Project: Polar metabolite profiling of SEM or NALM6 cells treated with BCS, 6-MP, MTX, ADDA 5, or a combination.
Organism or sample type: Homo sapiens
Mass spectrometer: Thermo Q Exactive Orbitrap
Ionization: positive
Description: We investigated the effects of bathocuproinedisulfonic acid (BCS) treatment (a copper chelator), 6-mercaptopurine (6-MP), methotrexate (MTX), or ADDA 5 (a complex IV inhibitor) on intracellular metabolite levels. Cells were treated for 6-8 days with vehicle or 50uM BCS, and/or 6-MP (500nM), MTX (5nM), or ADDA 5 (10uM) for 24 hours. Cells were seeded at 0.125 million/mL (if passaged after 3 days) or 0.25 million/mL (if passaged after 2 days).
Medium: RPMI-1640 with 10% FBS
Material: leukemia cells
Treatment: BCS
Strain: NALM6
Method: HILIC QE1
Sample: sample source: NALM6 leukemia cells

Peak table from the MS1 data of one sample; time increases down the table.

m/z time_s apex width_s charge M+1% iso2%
258.060 335 9.3e4 22 - - -
353.096 335 8.9e4 18 - - -
160.097 335 7.9e4 13 - - -
151.050 335 7.4e4 8 - - -
157.133 335 6.9e4 11 - - -
174.039 337 3.6e5 19 - - -
722.509 337 3.0e5 96 - - -
213.123 337 8.4e4 27 - - -
343.147 337 8.0e4 14 - - -
420.318 337 7.5e4 26 - - -
218.065 339 2.3e5 19 - - -
246.108 339 1.5e5 19 - - -
150.076 339 1.3e5 18 - - -
180.050 339 1.1e5 14 - - -
254.088 339 1.0e5 19 - - -
77.091 340 8.9e5 19 - - -
123.096 340 1.3e5 16 - - -
213.159 340 9.0e4 27 - - -
395.165 340 7.9e4 8 - - -
232.042 340 7.3e4 10 - - -
72.081 342 8.2e5 18 - - -
295.053 342 5.0e5 48 - - -
146.044 342 4.7e5 18 - - -
260.076 342 3.5e5 27 - - -
410.073 342 2.0e5 16 - - -
134.117 342 1.7e5 19 - - -
194.117 342 1.4e5 37 - - -
403.118 342 1.2e5 22 - - -
201.050 342 1.0e5 14 - - -
280.101 342 1.0e5 26 - - -
211.180 342 9.3e4 26 - - -
138.091 342 8.5e4 22 - - -
747.606 342 6.4e4 18 - - -
300.068 344 8.8e5 14 1 14 -
123.079 344 6.4e5 10 - - -
721.506 344 4.9e5 72 - - -
182.044 344 3.1e5 19 - - -
124.125 344 1.8e5 26 - - -
428.084 344 1.1e5 19 - - -
507.260 344 9.8e4 22 - - -
